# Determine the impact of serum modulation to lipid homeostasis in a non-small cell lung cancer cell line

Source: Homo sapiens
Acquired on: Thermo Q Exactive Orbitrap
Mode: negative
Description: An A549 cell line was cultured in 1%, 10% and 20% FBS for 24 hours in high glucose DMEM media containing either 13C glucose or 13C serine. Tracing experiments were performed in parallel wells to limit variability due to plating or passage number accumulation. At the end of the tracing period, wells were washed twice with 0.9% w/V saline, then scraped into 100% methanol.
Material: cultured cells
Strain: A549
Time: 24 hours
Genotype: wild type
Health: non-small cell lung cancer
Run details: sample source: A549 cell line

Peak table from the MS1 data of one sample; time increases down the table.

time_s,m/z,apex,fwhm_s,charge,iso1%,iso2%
1096,902.583,1.2e5,6,-,-,-
1096,852.477,1.1e5,5,-,-,-
1096,1173.246,1.1e5,12,-,-,-
1096,303.233,1.1e5,5,-,-,-
1096,848.465,8.0e4,6,-,-,-
1097,799.537,2.5e5,6,1,54,-
1097,741.582,2.3e5,6,-,-,-
1097,655.162,1.8e5,40,-,-,-
1097,938.255,1.7e5,15,-,-,-
1097,869.650,1.5e5,10,-,-,-
1097,797.530,1.5e5,7,1,74,-
1097,781.555,1.4e5,6,-,-,-
1097,807.499,1.2e5,8,-,-,-
1097,453.432,1.1e5,38,-,-,-
1097,467.447,1.1e5,33,-,-,-
1097,871.655,9.6e4,8,-,-,-
1097,1077.223,8.1e4,7,-,-,-
1097,1121.221,7.1e4,7,-,-,-
1097,897.184,6.2e4,6,-,-,-
1097,756.542,2.8e5,7,1,54,-
1097,867.643,2.2e5,10,-,-,-
1097,224.028,1.5e5,80,-,-,-
1097,788.525,1.0e5,5,-,-,-
1097,879.183,9.9e4,5,-,-,-
1097,439.416,9.2e4,29,-,-,-
1097,795.183,8.8e4,18,-,-,-
1097,297.047,8.5e4,24,-,-,-
1097,775.616,8.3e4,4,-,-,-
1097,545.157,7.2e4,9,-,-,-
1097,1185.295,6.8e4,3,-,-,-
1097,805.167,6.6e4,3,-,-,-
1098,842.598,2.3e5,14,-,-,-
1098,859.498,1.6e5,7,-,-,-
1098,1109.230,1.3e5,9,-,-,-
1098,866.639,1.3e5,10,-,-,-
1098,847.614,1.2e5,7,-,-,-
1098,862.626,1.0e5,9,-,-,-
1098,425.400,1.0e5,29,-,-,-
1098,786.518,9.8e4,5,-,-,-
1098,809.177,9.0e4,5,-,-,-
1098,951.243,8.6e4,10,-,-,-
1098,796.527,8.1e4,3,-,-,-
1098,823.624,2.1e5,8,1,48,106
1098,764.548,9.3e4,4,-,-,-
1098,483.442,9.0e4,5,-,-,-
1098,1166.244,8.1e4,3,-,-,-
1098,713.159,7.4e4,6,-,-,-
1099,760.574,2.1e5,6,-,-,-
1099,760.534,2.0e5,7,1,47,-
1099,806.494,1.2e5,3,-,-,-
1099,834.558,1.1e5,5,-,-,-
1099,763.544,1.1e5,6,-,-,-
1099,763.603,9.9e4,6,-,-,-
1100,845.609,2.7e5,12,1,44,-
1100,821.617,1.5e5,5,1,68,-
1100,884.511,1.1e5,5,-,-,-
1100,880.576,1.0e5,6,-,-,-
1100,1141.738,7.5e4,6,-,-,-
1100,827.637,1.7e5,6,-,-,-
1100,947.184,1.1e5,16,-,-,-
1100,883.169,1.0e5,3,-,-,-
1100,411.384,7.7e4,9,-,-,-
1100,847.160,7.5e4,3,-,-,-
1100,844.604,7.2e4,6,-,-,-
1101,882.618,2.4e5,6,-,-,-
1101,771.601,1.4e5,13,1,63,-
1101,904.614,1.1e5,8,-,-,-
1101,821.198,9.3e4,64,-,-,-
1101,893.649,9.2e4,5,-,-,-
1101,907.624,7.8e4,3,-,-,-
1101,774.550,2.7e5,6,1,48,-
1101,864.616,1.4e5,6,-,-,-
1101,891.636,1.3e5,14,1,70,-
1101,770.598,1.1e5,5,-,-,-
1102,983.822,1.2e5,5,-,-,-
1102,946.587,9.6e4,6,-,-,-
1102,941.181,7.3e4,6,-,-,-
1103,849.564,2.1e5,6,1,71,-
1103,773.608,1.7e5,10,1,63,-
1103,859.596,1.5e5,6,1,63,95
1103,640.627,1.4e5,5,-,-,-
1103,853.579,1.4e5,7,-,-,-
1103,865.617,1.3e5,5,-,-,-
1103,857.590,1.3e5,5,-,-,-
1103,856.588,1.3e5,6,-,-,-
1103,867.625,1.0e5,2,-,-,-
1103,731.168,9.5e4,26,-,-,-
1103,858.184,8.6e4,11,-,-,-
1103,909.637,7.1e4,5,-,-,-
1103,592.545,1.7e5,6,1,47,-
1103,590.538,1.7e5,6,-,-,-
1103,871.233,1.4e5,138,-,-,-
1103,681.151,1.3e5,140,-,-,-
1103,863.610,1.2e5,5,-,-,-
1103,771.547,1.1e5,3,-,-,-
1103,1025.212,8.9e4,11,-,-,-
1104,718.543,2.1e5,7,-,-,-
1104,728.527,2.0e5,7,-,-,-
1104,715.580,1.3e5,7,-,-,-
1104,783.629,1.3e5,5,-,-,-
1104,731.587,1.2e5,6,1,63,93
1104,811.177,1.2e5,37,-,-,-
1104,1057.208,9.6e4,48,-,-,-
1104,1020.214,1.7e5,147,-,-,-
1104,743.204,1.7e5,12,-,-,-
1104,594.552,1.6e5,6,-,-,-
1104,888.577,1.5e5,4,1,58,-
1104,721.553,1.4e5,8,-,-,-
1104,727.573,1.4e5,7,-,-,-
1104,683.149,1.3e5,132,-,-,-
1104,859.197,7.6e4,18,-,-,-
1104,1121.223,7.0e4,5,-,-,-
1105,890.583,2.0e5,6,1,46,-
1105,799.562,1.8e5,8,1,46,-
1105,781.167,1.2e5,140,-,-,-
1105,785.637,1.2e5,7,-,-,-
1105,729.579,1.1e5,6,-,-,-
1105,1141.238,1.1e5,35,-,-,-
1105,677.140,7.2e4,6,-,-,-
1105,1049.223,1.7e5,136,-,-,-
1105,1100.259,1.4e5,60,-,-,-
1105,1113.237,1.2e5,133,-,-,-
1105,709.554,1.0e5,3,-,-,-
1105,877.223,9.4e4,31,-,-,-
1105,919.564,8.3e4,6,-,-,-
1105,952.243,8.1e4,3,-,-,-
1106,748.554,2.1e5,6,-,-,-
1106,1114.276,1.5e5,59,-,-,-
1106,734.567,1.2e5,5,-,-,-
1106,949.226,9.1e4,13,-,-,-
1106,996.679,8.3e4,7,-,-,-
1106,714.511,7.6e4,3,-,-,-
1107,750.581,2.2e5,8,-,-,-
1107,858.221,2.2e5,138,-,-,-
1107,835.684,2.1e5,9,-,-,-
1107,754.563,1.7e5,6,-,-,-
1107,1148.242,1.6e5,136,-,-,-
1107,888.543,1.5e5,9,-,-,-
1107,733.564,1.4e5,5,-,-,-
1107,929.180,1.4e5,137,-,-,-
1107,741.591,1.2e5,6,-,-,-
1107,1177.250,1.2e5,83,-,-,-
1107,615.177,1.2e5,187,-,-,-
1107,1193.278,1.1e5,58,-,-,-
1107,865.552,1.0e5,11,-,-,-
1107,934.543,9.5e4,7,-,-,-
1107,944.574,9.5e4,4,-,-,-
1107,553.123,8.0e4,9,-,-,-
1107,985.209,2.1e5,128,-,-,-
1107,865.167,1.6e5,142,-,-,-
1107,653.139,1.5e5,146,-,-,-
1107,750.549,1.3e5,5,-,-,-
1107,805.201,1.3e5,13,-,-,-
1107,636.132,1.1e5,22,-,-,-
1107,719.133,1.1e5,9,-,-,-
1107,891.554,1.0e5,7,-,-,-
1107,918.561,1.0e5,10,-,-,-
1107,951.242,1.0e5,6,-,-,-
1107,763.623,7.6e4,5,-,-,-
1108,941.562,1.0e5,13,-,-,-
1108,825.190,8.7e4,6,-,-,-
1108,655.118,8.7e4,2,-,-,-
1108,879.184,7.7e4,4,-,-,-
1108,1163.270,2.6e5,134,-,-,-
1108,751.584,2.5e5,8,-,-,-
1108,908.218,1.9e5,140,-,-,-
1108,737.199,1.7e5,138,-,-,-
1108,935.248,1.7e5,68,-,-,-
1108,873.214,1.5e5,86,-,-,-
1108,1129.267,1.2e5,79,-,-,-
1108,1109.232,1.1e5,7,-,-,-
1108,833.171,8.1e4,4,-,-,-
1108,1089.226,7.8e4,20,-,-,-
1108,1013.240,7.5e4,5,-,-,-
1108,730.157,7.3e4,5,-,-,-
1109,857.182,2.3e5,141,-,-,-
1109,710.516,2.2e5,6,1,55,-
1109,569.565,1.7e5,6,-,-,-
1109,775.574,1.7e5,10,-,-,-
1109,943.569,1.3e5,14,-,-,-
1109,623.128,9.7e4,28,-,-,-
1109,731.169,8.7e4,7,-,-,-
1109,911.173,7.6e4,7,-,-,-
1109,822.575,2.4e5,14,-,-,-
1109,940.560,1.5e5,14,-,-,-
1109,614.565,1.5e5,7,-,-,-
1109,986.298,1.5e5,9,1,53,-
1109,929.240,1.4e5,138,-,-,-
1109,1121.280,1.2e5,21,-,-,-
1109,1057.268,1.1e5,82,-,-,-
1109,909.194,8.5e4,31,-,-,-
1110,986.248,1.7e5,139,-,-,-
1110,747.163,1.1e5,70,-,-,-
1111,1063.272,8.7e4,6,-,-,-
1111,905.609,8.6e4,3,-,-,-
1111,713.526,7.6e4,3,-,-,-
1111,801.582,2.4e5,7,-,-,-
1111,1050.262,1.6e5,139,-,-,-
1111,1036.246,1.5e5,133,-,-,-
1111,745.165,1.1e5,100,-,-,-
